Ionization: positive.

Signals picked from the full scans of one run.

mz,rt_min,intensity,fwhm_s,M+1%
583.420,15.61,2.8e1,4,-
366.319,15.61,2.4e1,10,-
783.565,15.62,5.6e1,6,-
417.228,15.62,3.5e1,4,-
770.515,15.62,3.2e1,6,-
958.644,15.62,3.1e1,13,-
731.432,15.63,7.8e1,11,-
726.457,15.63,6.2e1,6,-
767.446,15.63,5.8e1,3,-
144.981,15.63,5.7e1,41,-
571.458,15.63,5.1e1,8,-
693.426,15.63,4.9e1,6,-
747.462,15.63,4.4e1,6,-
760.495,15.63,3.8e1,9,-
635.411,15.63,3.7e1,6,-
489.346,15.63,3.4e1,11,-
170.093,15.63,2.7e1,13,-
686.440,15.63,2.5e1,5,-
365.315,15.64,7.1e1,9,-
691.405,15.64,5.7e1,11,-
807.481,15.64,4.0e1,4,-
778.535,15.64,3.4e1,5,-
432.249,15.64,3.0e1,6,-
684.200,15.64,2.5e1,9,-
685.215,15.64,2.3e1,4,-
693.415,15.65,6.4e1,11,-
115.965,15.65,4.9e1,12,-
597.475,15.65,4.3e1,4,-
716.193,15.65,2.2e1,6,-
817.511,15.65,5.9e1,10,-
384.333,15.65,5.0e1,14,-
741.425,15.65,4.9e1,6,-
765.442,15.65,3.5e1,7,-
674.430,15.65,2.9e1,12,-
101.007,15.65,2.6e1,10,-
102.092,15.65,2.4e1,7,-
782.561,15.66,9.0e1,13,-
725.415,15.66,6.2e1,5,-
722.459,15.66,4.8e1,10,-
961.585,15.66,2.8e1,11,-
572.443,15.66,2.8e1,5,-
684.472,15.66,2.3e1,9,-
767.459,15.67,4.7e1,9,-
431.307,15.67,4.6e1,4,-
964.599,15.67,3.8e1,10,-
715.203,15.67,3.6e1,4,-
807.486,15.67,3.5e1,5,-
692.413,15.67,3.2e1,7,-
529.384,15.67,2.7e1,4,50
491.358,15.67,2.4e1,7,-
733.439,15.68,6.7e1,7,-
727.426,15.68,6.7e1,10,-
177.051,15.68,5.0e1,8,-
883.445,15.68,4.6e1,5,-
597.484,15.68,4.0e1,7,-
714.471,15.68,3.8e1,7,-
675.445,15.68,2.6e1,8,-
725.404,15.69,5.2e1,5,-
762.491,15.69,3.4e1,7,-
355.282,15.69,2.2e1,5,-
371.306,15.69,2.2e1,4,-
262.250,15.70,3.5e1,17,-
184.985,15.70,3.4e1,16,-
432.268,15.70,2.5e1,5,-
976.556,15.71,2.7e1,4,93
760.508,15.72,3.8e1,4,-
622.270,15.72,3.5e1,5,-
722.468,15.73,3.7e1,4,-
738.510,15.73,3.7e1,3,-
739.464,15.73,3.6e1,3,-
927.246,15.73,2.8e1,19,57
790.487,15.73,2.5e1,3,-
270.276,15.73,2.3e1,15,-
724.472,15.73,2.3e1,3,-
487.213,15.74,4.4e1,6,-
975.560,15.74,3.8e1,7,-
317.202,15.74,3.5e1,5,-
737.469,15.74,2.3e1,11,-
784.573,15.74,2.3e1,7,-
170.091,15.74,2.3e1,5,-
927.233,15.75,3.4e1,8,-
740.517,15.75,2.5e1,7,-
282.277,15.76,4.7e1,9,-
683.451,15.76,3.2e1,2,-
489.335,15.76,2.5e1,5,-
271.270,15.76,4.1e1,7,-
756.539,15.76,2.8e1,6,-
811.489,15.76,2.5e1,4,-
727.428,15.77,3.8e1,5,-
579.259,15.77,2.2e1,5,-
149.023,15.78,7.0e1,32,-
607.288,15.78,2.6e1,18,-
804.522,15.78,2.3e1,6,-
777.416,15.79,2.7e1,3,-
401.288,15.79,2.6e1,3,-
774.519,15.80,3.2e1,11,-
758.560,15.80,3.1e1,6,-
583.432,15.80,2.8e1,6,-
768.541,15.81,4.9e1,7,-
714.457,15.81,3.6e1,5,-
963.584,15.81,3.0e1,4,-
780.519,15.82,6.0e1,15,-
282.280,15.82,3.8e1,5,-
170.094,15.82,2.9e1,11,-
146.977,15.82,2.6e1,3,-
769.566,15.82,2.6e1,5,-
570.502,15.83,7.6e1,9,-
773.514,15.83,6.5e1,8,-
786.493,15.83,4.1e1,6,-
714.481,15.83,3.6e1,4,-
740.532,15.83,3.3e1,4,-
338.265,15.83,2.5e1,4,-
177.053,15.84,5.0e1,29,-
611.464,15.84,5.0e1,4,-
801.454,15.84,4.5e1,5,33
631.397,15.84,3.4e1,8,-
634.426,15.84,2.7e1,5,-
343.224,15.84,2.4e1,4,-
964.610,15.84,2.3e1,6,-
754.520,15.85,7.3e1,11,-
611.453,15.85,4.9e1,12,-
589.457,15.85,4.1e1,5,-
435.291,15.85,3.1e1,5,-
399.250,15.85,2.8e1,6,-
359.233,15.85,2.2e1,3,-
583.424,15.86,4.6e1,5,-
363.251,15.86,3.5e1,5,-
142.096,15.86,3.0e1,10,-
954.576,15.87,3.5e1,3,-
315.186,15.87,2.6e1,4,-
940.602,15.87,2.3e1,4,-
181.120,15.87,7.6e1,5,-
813.500,15.87,6.7e1,7,-
747.490,15.87,5.9e1,11,-
599.405,15.87,4.4e1,6,-
963.589,15.87,3.8e1,3,-
763.475,15.87,3.4e1,10,-
639.281,15.88,3.7e1,6,-
190.955,15.88,3.5e1,4,-
273.162,15.89,2.4e1,5,-
593.366,15.89,2.3e1,2,-
714.473,15.90,2.9e1,4,-
612.467,15.90,2.3e1,5,-
555.512,15.91,7.4e1,10,-
785.480,15.91,6.5e1,7,-
146.979,15.91,3.7e1,10,-
282.274,15.91,3.4e1,4,-
550.619,15.91,2.6e1,4,-
615.477,15.92,3.3e1,4,-
638.272,15.92,3.2e1,4,-
723.432,15.92,2.4e1,4,-
954.568,15.93,4.1e1,3,-
940.593,15.93,2.7e1,5,-
963.601,15.93,2.6e1,2,-
271.270,15.93,2.5e1,7,-
279.155,15.93,2.2e1,11,-
616.415,15.94,5.9e1,6,-
801.450,15.94,3.2e1,3,-
669.263,15.94,2.9e1,6,-
507.404,15.94,2.4e1,4,-
399.310,15.94,2.3e1,9,-
649.404,15.95,6.7e1,7,63
631.396,15.95,5.3e1,4,-
188.960,15.95,3.6e1,4,-
289.178,15.95,3.4e1,5,-
958.646,15.95,3.1e1,4,-
401.284,15.95,2.8e1,10,-
935.652,15.95,2.7e1,7,-
359.227,15.95,2.5e1,7,-
600.412,15.96,1.0e2,3,-
383.255,15.96,9.5e1,6,-
316.199,15.96,7.4e1,5,-
649.415,15.96,6.7e1,5,63
601.428,15.96,6.3e1,10,37
467.277,15.96,3.7e1,7,-
831.481,15.96,3.5e1,5,-
170.096,15.96,2.9e1,6,-
333.204,15.96,2.5e1,4,-
435.282,15.97,7.3e1,4,-
451.278,15.97,7.1e1,7,46
866.526,15.97,3.4e1,4,-
333.198,15.97,2.5e1,4,-
599.402,15.98,1.0e2,3,-
615.402,15.98,8.7e1,5,-
665.395,15.98,7.7e1,4,40
352.317,15.98,5.9e1,4,-
634.420,15.98,4.4e1,6,-
291.192,15.98,3.9e1,6,-
221.151,15.98,3.5e1,6,-
467.269,15.98,3.1e1,5,-
143.956,15.98,3.0e1,5,-
660.421,15.98,9.8e1,3,-
911.527,15.98,6.4e1,7,60
313.271,15.98,5.4e1,5,-
381.235,15.98,5.2e1,6,-
315.190,15.98,4.3e1,4,-
955.566,15.98,3.9e1,6,-
525.367,15.98,2.8e1,4,-
607.298,15.98,2.7e1,3,-
574.490,15.98,2.7e1,8,-
945.541,15.98,2.5e1,7,-
661.425,15.99,8.0e1,4,41
865.483,15.99,3.7e1,5,-
486.253,16.00,2.7e1,9,-
573.482,16.01,7.4e1,9,-
102.073,16.01,4.7e1,26,-
756.549,16.01,4.7e1,15,-
866.513,16.01,4.6e1,2,-
188.957,16.01,4.3e1,27,-
927.508,16.01,2.2e1,7,-
367.280,16.02,4.7e1,4,-
826.521,16.02,3.3e1,5,-
507.395,16.02,2.7e1,4,-
335.255,16.03,5.0e1,5,-
426.385,16.03,4.2e1,6,-
190.957,16.03,3.9e1,10,-
182.185,16.03,2.2e1,4,-
871.497,16.04,4.6e1,13,62
399.303,16.04,2.7e1,4,-
660.439,16.04,2.3e1,2,-
954.563,16.04,7.2e1,12,58
426.394,16.04,4.5e1,7,-
831.458,16.04,3.5e1,6,-
609.433,16.04,3.0e1,4,-
760.499,16.04,2.4e1,3,-
357.255,16.04,2.3e1,5,-
940.580,16.05,4.4e1,11,-
866.530,16.05,4.1e1,3,-
906.573,16.05,3.8e1,11,-
631.396,16.05,2.9e1,11,-
765.462,16.05,2.3e1,8,-
384.365,16.06,3.4e1,15,-
467.357,16.06,2.5e1,3,-
143.959,16.07,3.7e1,17,-
282.274,16.08,3.9e1,10,-
484.384,16.08,2.5e1,6,-
229.137,16.09,4.7e1,6,-
170.096,16.09,3.3e1,16,-
182.190,16.09,2.8e1,7,-
620.268,16.09,2.4e1,4,-
188.960,16.10,4.1e1,6,-
579.415,16.10,2.7e1,7,-
955.568,16.10,2.6e1,6,-
632.405,16.10,2.2e1,3,-
782.554,16.10,2.2e1,5,-
138.977,16.11,2.2e1,15,-
229.139,16.12,4.9e1,9,-
471.237,16.12,3.0e1,7,-
650.422,16.12,2.6e1,10,-
383.357,16.13,8.0e1,9,-
102.088,16.13,2.9e1,4,-
711.372,16.13,2.6e1,5,-
171.147,16.14,3.0e1,26,-
284.289,16.14,2.3e1,9,-
316.200,16.14,4.4e1,10,-
557.404,16.14,3.0e1,7,-
559.883,16.14,2.7e1,6,-
777.463,16.14,2.2e1,2,-
317.208,16.15,5.5e1,5,-
311.309,16.15,4.3e1,5,-
559.872,16.15,2.4e1,9,-
599.413,16.16,6.3e1,4,-
451.277,16.16,3.4e1,5,-
617.415,16.17,7.2e1,10,-
600.414,16.17,6.3e1,10,-
383.250,16.17,5.0e1,11,-
316.196,16.17,4.3e1,7,-
592.488,16.17,3.2e1,6,-
413.376,16.18,6.0e1,2,40
103.957,16.18,5.8e1,65,-
565.392,16.18,3.6e1,4,-
601.423,16.19,9.9e1,6,-
583.407,16.19,6.6e1,5,-
567.420,16.19,5.7e1,5,52
585.430,16.19,5.1e1,5,-
410.379,16.19,4.0e1,5,-
640.435,16.19,3.4e1,4,23
337.259,16.19,3.0e1,5,-
382.240,16.19,3.0e1,3,-
392.272,16.19,2.3e1,5,-
1057.723,16.19,2.3e1,5,-
349.248,16.20,3.8e1,4,-
315.187,16.20,3.7e1,7,-
419.288,16.20,3.5e1,3,-
283.202,16.20,3.3e1,4,-
282.269,16.20,2.5e1,3,-
537.866,16.20,3.7e1,7,-
270.275,16.20,2.4e1,8,-
366.246,16.20,2.4e1,3,-
571.512,16.21,4.6e1,4,-
513.379,16.21,3.1e1,4,55
515.849,16.21,2.8e1,5,-
696.395,16.21,2.3e1,4,-
413.371,16.22,7.9e1,4,-
102.077,16.22,7.2e1,6,-
695.379,16.22,4.8e1,4,-
399.311,16.22,2.6e1,4,-
190.955,16.23,4.3e1,7,-
969.670,16.23,4.3e1,7,-
756.544,16.23,3.5e1,6,-
750.564,16.23,3.2e1,5,-
1008.733,16.23,2.8e1,5,-
415.315,16.24,5.0e1,5,-
102.073,16.25,5.6e1,13,-
555.511,16.25,4.6e1,7,-
513.370,16.25,3.3e1,3,-
491.361,16.25,2.7e1,4,-
964.707,16.25,3.8e1,6,-
493.843,16.25,3.2e1,5,-
631.284,16.27,5.4e1,6,-
925.638,16.27,5.3e1,6,-
970.659,16.27,2.3e1,5,-
677.256,16.28,7.7e1,4,-
1251.517,16.28,5.5e1,5,-
607.670,16.28,5.2e1,7,-
611.927,16.28,4.7e1,4,-
1261.559,16.29,8.8e1,5,-
920.686,16.29,5.3e1,7,-
660.257,16.29,5.2e1,4,-
735.276,16.29,3.9e1,6,62
746.301,16.29,3.1e1,5,-
1319.487,16.29,2.9e1,4,-
257.125,16.30,1.0e2,5,30
643.274,16.30,9.9e1,4,44
721.262,16.30,8.4e1,5,43
711.271,16.30,7.7e1,4,-
1279.553,16.30,7.1e1,3,-
710.283,16.30,6.7e1,7,-
661.262,16.30,6.0e1,6,-
1263.567,16.30,4.7e1,4,61
1228.538,16.30,4.6e1,5,-
1277.547,16.30,3.4e1,5,-
534.216,16.30,3.4e1,4,-
319.633,16.30,3.2e1,5,-
747.287,16.30,2.9e1,3,-
614.110,16.30,2.3e1,5,-
713.285,16.31,9.8e1,5,-
648.309,16.31,8.9e1,4,-
389.131,16.31,8.3e1,6,29
662.288,16.31,7.5e1,5,-
729.282,16.31,6.8e1,6,65
693.255,16.31,6.0e1,5,-
649.298,16.31,5.8e1,4,-
1227.562,16.31,5.4e1,4,-
627.275,16.31,5.1e1,4,-
283.140,16.31,5.0e1,5,-
733.268,16.31,4.9e1,6,-
739.269,16.31,3.8e1,7,-
303.127,16.31,3.2e1,4,-
726.276,16.31,3.2e1,5,-
664.311,16.31,8.8e1,5,-
728.281,16.31,8.7e1,6,-
1245.560,16.31,8.6e1,3,82
721.269,16.31,8.2e1,7,-
707.287,16.31,8.2e1,5,44
723.283,16.31,7.7e1,5,47
680.301,16.31,7.4e1,5,59
665.298,16.31,7.3e1,6,-
626.271,16.31,6.1e1,6,-
714.304,16.31,6.1e1,3,-
751.170,16.31,5.6e1,5,38
719.283,16.31,5.1e1,4,-
744.282,16.31,4.6e1,6,-
283.145,16.31,4.5e1,6,-
1252.528,16.31,3.7e1,5,-
1321.490,16.31,3.6e1,5,68
727.266,16.31,3.3e1,6,-
328.132,16.31,2.9e1,3,-
581.238,16.32,8.0e1,5,-
699.274,16.32,7.9e1,5,-
1262.556,16.32,7.8e1,5,-
698.313,16.32,6.1e1,4,-
368.334,16.32,5.4e1,6,-
881.611,16.32,5.3e1,5,48
719.267,16.32,4.9e1,7,-
650.268,16.32,4.4e1,4,-
741.278,16.32,4.1e1,5,-
663.305,16.32,3.8e1,3,-
751.278,16.32,3.1e1,6,-
506.186,16.32,2.8e1,8,-
317.149,16.32,2.7e1,5,-
737.278,16.33,3.6e1,5,63
921.677,16.34,2.3e1,3,-
736.498,16.35,5.1e1,5,-
582.227,16.35,2.6e1,3,-
335.257,16.36,8.3e1,7,-
876.665,16.36,8.1e1,4,59
567.434,16.36,8.0e1,5,59
557.411,16.36,7.3e1,4,36
307.222,16.36,8.8e1,5,-
1015.448,16.36,5.1e1,4,-
954.605,16.36,4.2e1,7,73
484.381,16.36,2.5e1,4,-
143.960,16.36,2.4e1,5,-
875.414,16.36,2.4e1,4,-
501.353,16.37,9.5e1,5,-
461.318,16.37,6.8e1,6,37
859.423,16.37,4.6e1,2,-
921.457,16.37,3.7e1,5,-
922.485,16.37,2.7e1,5,-
